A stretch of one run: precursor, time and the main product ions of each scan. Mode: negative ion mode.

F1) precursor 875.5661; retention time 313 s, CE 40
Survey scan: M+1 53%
78.9578 (100),
86.0186 (15),
88.0921 (13),
91.8872 (14),
102.8718 (14),
209.9783 (13),
241.0132 (27),
243.7362 (16),
251.9010 (13),
283.2639 (49),
293.2480 (31),
301.7689 (34),
301.8099 (46),
641.8814 (15),
875.5708 (93)

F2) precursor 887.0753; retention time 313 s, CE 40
78.9578 (100),
96.9683 (24),
152.9945 (26),
223.0011 (11),
241.0116 (56),
281.9903 (4),
283.2639 (87),
301.8035 (18),
305.2488 (62),
419.2547 (18),
447.1232 (5),
555.0189 (4),
581.3108 (17),
593.8593 (4),
599.3123 (4),
603.3077 (6)

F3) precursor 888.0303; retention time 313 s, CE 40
78.9578 (100),
96.9684 (21),
134.9843 (2),
152.9952 (20),
223.0012 (7),
241.0117 (33),
283.2646 (53),
283.2996 (3),
284.2688 (8),
297.0385 (3),
301.8039 (2),
305.2490 (38),
306.2522 (4),
419.2572 (7),
581.3085 (6),
587.1580 (2),
599.3289 (2)

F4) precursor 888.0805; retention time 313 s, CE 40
78.9578 (100),
96.9684 (23),
152.9950 (28),
222.9999 (9),
240.9840 (3),
241.0116 (47),
242.0155 (3),
259.0227 (3),
283.2641 (68),
284.2671 (15),
301.7782 (5),
305.2484 (43),
306.2529 (10),
315.0493 (2),
419.2560 (8),
581.3101 (8)

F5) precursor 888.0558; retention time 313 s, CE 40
78.9578 (100),
96.9685 (26),
152.9951 (23),
223.0009 (9),
241.0116 (43),
245.2077 (2),
259.0233 (3),
283.2643 (67),
283.2994 (4),
284.2677 (8),
301.8084 (7),
305.2486 (46),
306.2519 (6),
419.2563 (8),
581.3081 (9)

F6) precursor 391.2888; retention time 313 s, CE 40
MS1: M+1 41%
59.0125 (100),
244.2363 (6),
301.7678 (11),
301.8099 (18)

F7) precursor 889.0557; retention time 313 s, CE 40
78.9578 (100),
79.0776 (2),
92.1305 (2),
96.9684 (25),
152.9947 (25),
153.9978 (3),
223.0012 (8),
241.0116 (42),
242.0151 (8),
259.0221 (4),
283.2639 (42),
283.2990 (4),
284.2676 (28),
301.8060 (7),
305.2483 (31),
306.2517 (24),
419.2580 (7),
420.2610 (5),
518.3459 (2),
581.3065 (3),
582.3146 (7),
663.2367 (3)

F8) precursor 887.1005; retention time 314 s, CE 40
63.0522 (3),
75.9656 (3),
78.9578 (100),
86.0235 (3),
96.9684 (24),
150.9964 (3),
152.9949 (29),
223.0016 (12),
241.0112 (51),
259.0221 (4),
283.2642 (90),
301.7884 (17),
305.2484 (53),
325.0720 (3),
350.0710 (4),
409.1673 (3),
419.2593 (11),
581.3126 (10),
627.4969 (3),
750.0345 (3),
828.4292 (3)

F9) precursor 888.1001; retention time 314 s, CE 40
78.9579 (100),
96.9685 (24),
152.9950 (25),
223.0011 (9),
241.0117 (46),
242.0151 (3),
259.0226 (2),
283.2643 (66),
284.2679 (11),
287.2350 (2),
297.0366 (2),
301.7990 (2),
305.2483 (42),
306.2532 (8),
315.0504 (3),
419.2576 (8),
581.3104 (7)

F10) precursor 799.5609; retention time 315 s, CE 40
59.0129 (12),
78.9582 (25),
161.9262 (14),
253.2174 (100),
281.2481 (69),
301.8083 (48),
305.2490 (16),
383.8761 (12),
392.7589 (15),
514.5687 (14),
742.5431 (45)

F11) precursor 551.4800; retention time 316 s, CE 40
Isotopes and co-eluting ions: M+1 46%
252.7921 (31),
286.6923 (30),
298.3096 (28),
301.7770 (100),
508.4708 (35)

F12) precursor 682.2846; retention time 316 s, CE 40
50.0216 (12),
59.0125 (100),
121.8423 (14),
237.8680 (15),
266.8928 (14),
298.3055 (15),
301.7785 (14)

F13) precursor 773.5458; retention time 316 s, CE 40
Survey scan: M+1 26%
78.9581 (42),
94.9454 (7),
145.1642 (8),
253.2173 (100),
255.2327 (71),
281.2482 (13),
295.1999 (8),
301.7870 (44),
314.1430 (9),
716.5245 (47)

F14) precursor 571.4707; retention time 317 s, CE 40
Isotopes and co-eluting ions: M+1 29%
61.0050 (8),
61.9870 (100),
144.1459 (7),
247.0925 (7)

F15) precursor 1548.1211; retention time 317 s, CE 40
168.0424 (4),
224.0695 (3),
253.1866 (2),
253.2173 (100),
253.2476 (2),
255.2328 (37),
281.2485 (49),
301.7743 (3),
716.5247 (85),
742.5399 (87),
816.5874 (2)

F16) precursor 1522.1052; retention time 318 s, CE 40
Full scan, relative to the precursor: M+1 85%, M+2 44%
168.0426 (5),
253.2173 (59),
255.2328 (40),
689.5637 (7),
690.5627 (6),
716.5248 (100),
790.5659 (3)

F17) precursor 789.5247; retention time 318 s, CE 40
64.0484 (7),
78.9578 (100),
135.1190 (6),
140.0112 (12),
152.9948 (32),
169.9505 (8),
253.2174 (12),
255.2324 (17),
281.2484 (66),
282.2526 (39),
283.2681 (35),
284.2684 (15),
295.2651 (13),
301.7821 (33),
327.2331 (44),
328.2358 (35),
397.7593 (8),
419.2562 (9),
479.2940 (14),
607.0069 (9),
702.5132 (25),
716.5267 (11),
761.0913 (7),
789.5333 (30)

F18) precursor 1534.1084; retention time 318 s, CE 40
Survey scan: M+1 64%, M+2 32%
168.0420 (5),
198.5667 (2),
224.0692 (4),
253.1864 (4),
253.2171 (100),
255.2330 (34),
281.2484 (46),
301.8077 (5),
638.5651 (3),
716.5249 (96),
717.5269 (4),
742.5410 (92),
743.5325 (3),
776.5440 (4),
802.5631 (5),
809.8996 (2),
1258.5687 (2)

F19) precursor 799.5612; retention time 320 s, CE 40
74.0741 (7),
78.9577 (36),
152.9945 (12),
207.8025 (7),
219.0808 (8),
253.2167 (100),
279.2337 (11),
281.2488 (77),
283.2635 (20),
301.7801 (12),
305.2490 (30),
742.5389 (73)

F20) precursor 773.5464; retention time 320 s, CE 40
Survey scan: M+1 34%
61.9871 (5),
78.9577 (32),
102.1355 (3),
145.8588 (3),
168.0426 (3),
253.1864 (4),
253.2170 (100),
255.2331 (38),
281.2496 (4),
301.7970 (14),
378.2520 (3),
404.2632 (4),
406.2740 (4),
480.3071 (3),
686.5213 (8),
716.5244 (53)

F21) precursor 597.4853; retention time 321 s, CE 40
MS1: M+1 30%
56.0671 (3),
61.9870 (100),
63.9776 (3),
217.8223 (3),
301.8010 (7)

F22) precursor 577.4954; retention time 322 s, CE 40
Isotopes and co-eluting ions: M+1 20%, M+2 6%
223.1203 (52),
301.8026 (100),
440.1708 (47),
534.4924 (69)

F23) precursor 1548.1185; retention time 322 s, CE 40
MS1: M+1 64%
119.4983 (4),
152.9949 (59),
153.9984 (6),
168.0431 (7),
221.4177 (4),
253.2171 (100),
255.2328 (37),
255.2619 (4),
279.2329 (19),
281.2484 (71),
282.2524 (16),
283.2643 (88),
284.2677 (47),
285.2703 (5),
301.7685 (4),
301.8015 (8),
419.2589 (10),
420.2630 (8),
577.1803 (4),
701.5141 (30),
702.5156 (45),
703.5123 (22),
716.5239 (75),
742.5394 (82),
742.6799 (7),
788.5500 (36),
789.5510 (48),
790.5500 (29)

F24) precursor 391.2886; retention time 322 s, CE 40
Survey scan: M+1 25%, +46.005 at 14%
51.9395 (4),
59.0126 (100),
60.6728 (4),
63.7566 (4),
95.8439 (4),
246.5209 (4),
301.7899 (7)

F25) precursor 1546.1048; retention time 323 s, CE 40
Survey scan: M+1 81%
152.9948 (43),
281.2489 (31),
283.2645 (100),
301.8005 (4),
417.2408 (4),
419.2574 (13),
437.2672 (3),
701.5138 (74),
788.5454 (79)

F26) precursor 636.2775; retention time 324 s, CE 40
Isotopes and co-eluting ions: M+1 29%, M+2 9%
301.7953 (9),
311.2956 (100),
636.2781 (47)

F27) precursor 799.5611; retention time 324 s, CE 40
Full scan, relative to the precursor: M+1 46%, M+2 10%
59.0126 (25),
78.9580 (43),
80.9863 (10),
152.9943 (12),
253.2170 (86),
255.2318 (16),
262.7910 (11),
279.2326 (46),
281.2478 (100),
283.2627 (27),
301.7744 (25),
301.8143 (17),
305.2474 (57),
342.8542 (11),
545.8386 (12),
742.5396 (88),
799.5519 (33)

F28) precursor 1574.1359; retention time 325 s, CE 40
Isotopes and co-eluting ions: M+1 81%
152.9950 (12),
204.9204 (2),
253.2171 (36),
255.2320 (15),
279.2328 (19),
281.2486 (51),
281.2833 (4),
283.2636 (10),
284.2679 (6),
293.2342 (2),
301.8068 (2),
388.6273 (2),
618.6228 (2),
701.5071 (4),
702.5180 (7),
703.5200 (3),
742.5409 (100),
768.5534 (3),
788.5455 (5),
789.5526 (7),
790.5490 (5),
1108.3923 (2),
1401.4052 (2)

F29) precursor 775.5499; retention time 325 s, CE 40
59.0127 (2),
78.9578 (22),
96.9687 (3),
152.9950 (16),
168.0430 (2),
171.0055 (3),
251.2009 (3),
281.2484 (100),
283.2644 (38),
301.7892 (8),
309.2806 (2),
419.2561 (4),
511.3052 (3),
701.5599 (9),
775.5497 (55)

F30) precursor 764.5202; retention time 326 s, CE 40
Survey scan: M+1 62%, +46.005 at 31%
59.0126 (6),
78.9580 (23),
114.0864 (4),
140.0107 (8),
196.0394 (5),
241.2175 (28),
255.2320 (20),
272.7510 (4),
279.2330 (6),
281.2485 (53),
301.7864 (18),
303.2330 (100),
305.2521 (5),
478.2947 (5),
704.5253 (19),
764.5296 (24)

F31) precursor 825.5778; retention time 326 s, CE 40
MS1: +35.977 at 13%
277.2186 (27),
279.2333 (90),
281.2485 (100),
301.8026 (29),
319.7943 (25),
616.7385 (27),
768.5552 (48),
778.8917 (23)

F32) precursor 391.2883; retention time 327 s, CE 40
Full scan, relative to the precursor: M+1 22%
59.0125 (100),
85.9595 (4),
109.8600 (3),
163.0739 (4),
215.2200 (4),
262.3146 (4),
301.7726 (10),
301.8130 (7),
355.3759 (4)

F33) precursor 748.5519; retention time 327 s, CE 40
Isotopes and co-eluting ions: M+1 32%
59.0126 (22),
78.9578 (21),
92.9085 (6),
227.2014 (100),
301.2166 (12),
301.7948 (14),
315.9735 (5),
422.7627 (5),
620.9882 (6),
674.5134 (43)

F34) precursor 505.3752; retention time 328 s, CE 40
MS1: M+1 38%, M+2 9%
59.0125 (100),
301.7737 (3),
331.2689 (2),
445.3553 (9)

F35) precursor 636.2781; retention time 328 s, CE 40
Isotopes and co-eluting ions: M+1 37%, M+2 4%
301.7989 (10),
311.2545 (5),
311.2954 (100),
345.1407 (2),
366.7744 (2),
443.8445 (3),
636.2781 (41)

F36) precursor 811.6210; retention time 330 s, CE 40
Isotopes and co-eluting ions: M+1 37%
59.0127 (20),
59.0157 (3),
78.9576 (16),
129.1616 (4),
136.8463 (3),
168.0420 (3),
219.2130 (3),
225.7629 (3),
241.2171 (34),
288.2924 (100),
301.7728 (4),
303.2334 (11),
466.2895 (4),
737.5814 (38),
747.2079 (4),
751.5428 (6)

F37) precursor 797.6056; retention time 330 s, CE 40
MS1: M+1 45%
78.9580 (11),
163.8053 (6),
241.2165 (36),
288.2924 (100),
301.8059 (9),
423.3598 (6),
599.0782 (6),
737.5793 (43)

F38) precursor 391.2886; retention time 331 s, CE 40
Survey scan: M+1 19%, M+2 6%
52.8031 (3),
56.7217 (3),
59.0125 (100),
69.4725 (4),
74.6649 (3),
119.2778 (4),
127.6901 (3),
198.0840 (3),
301.8030 (16)

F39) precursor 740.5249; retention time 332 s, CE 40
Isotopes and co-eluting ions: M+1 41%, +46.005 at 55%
78.9577 (39),
253.2164 (29),
279.2325 (96),
281.2496 (100),
301.8026 (14),
307.2646 (13),
611.3704 (10),
740.5282 (60)

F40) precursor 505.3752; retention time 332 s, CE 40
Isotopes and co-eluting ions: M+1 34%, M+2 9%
59.0126 (100),
301.7682 (3),
301.8091 (4),
445.3531 (7)

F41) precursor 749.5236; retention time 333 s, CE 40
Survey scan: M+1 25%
62.9708 (25),
64.8817 (25),
78.9578 (69),
96.0582 (22),
267.9766 (36),
301.8042 (49),
327.2330 (33),
328.2364 (100),
329.2395 (60),
376.8398 (25),
470.2017 (26),
749.5202 (65)

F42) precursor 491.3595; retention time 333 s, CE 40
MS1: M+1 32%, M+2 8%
110.0071 (27),
115.0661 (29),
117.1242 (29),
218.1746 (31),
267.3060 (31),
301.7773 (100),
401.4009 (30),
431.4489 (36)

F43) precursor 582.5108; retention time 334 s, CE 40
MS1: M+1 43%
59.0125 (82),
203.9911 (7),
223.2078 (14),
237.2225 (9),
280.2659 (41),
301.7632 (13),
301.8055 (28),
427.7433 (9),
492.4906 (7),
522.4890 (100)

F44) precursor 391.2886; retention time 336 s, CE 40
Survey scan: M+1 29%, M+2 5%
54.0654 (3),
59.0126 (100),
96.9576 (3),
111.0563 (3),
115.8467 (4),
301.8003 (15),
331.2705 (4)

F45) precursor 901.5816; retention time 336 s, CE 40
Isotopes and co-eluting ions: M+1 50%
78.8924 (19),
78.9578 (44),
145.9508 (18),
192.2406 (19),
297.2793 (60),
301.7623 (39),
301.8043 (90),
488.4329 (22),
651.2206 (25),
901.5728 (100)

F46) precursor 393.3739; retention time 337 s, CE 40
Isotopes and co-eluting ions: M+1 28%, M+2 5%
59.0124 (1),
114.0722 (1),
301.7692 (1),
301.8107 (2),
393.3738 (100)

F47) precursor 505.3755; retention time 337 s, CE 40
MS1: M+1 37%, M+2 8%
59.0125 (100),
301.7769 (4),
301.8202 (2),
445.3555 (7)

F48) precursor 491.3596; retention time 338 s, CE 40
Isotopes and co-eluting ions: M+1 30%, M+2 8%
85.0510 (21),
160.8555 (23),
301.7977 (100),
441.8212 (23)

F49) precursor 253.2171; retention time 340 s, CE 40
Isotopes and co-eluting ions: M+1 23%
253.1400 (2),
253.1866 (3),
253.2171 (100),
253.2485 (2)

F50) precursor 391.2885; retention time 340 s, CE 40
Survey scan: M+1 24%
51.6812 (4),
55.6560 (3),
59.0125 (100),
100.1654 (3),
200.4045 (4),
363.3450 (4)

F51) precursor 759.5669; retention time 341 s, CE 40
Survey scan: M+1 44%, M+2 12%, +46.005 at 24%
78.9581 (12),
109.9690 (4),
123.0266 (4),
136.0377 (5),
177.9833 (5),
181.7922 (5),
228.1970 (5),
253.2174 (100),
301.7786 (20),
324.0896 (5),
377.2501 (5),
424.4091 (5),
466.3291 (10),
673.2382 (6),
702.5450 (61)

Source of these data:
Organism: Homo sapiens; Rickettsia parkeri
MS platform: Thermo Q Exactive HF hybrid Orbitrap
Treatment: Rickettsia parkeri infection
Strain: A549
Time: 4 days
Material: A549 cells
Project: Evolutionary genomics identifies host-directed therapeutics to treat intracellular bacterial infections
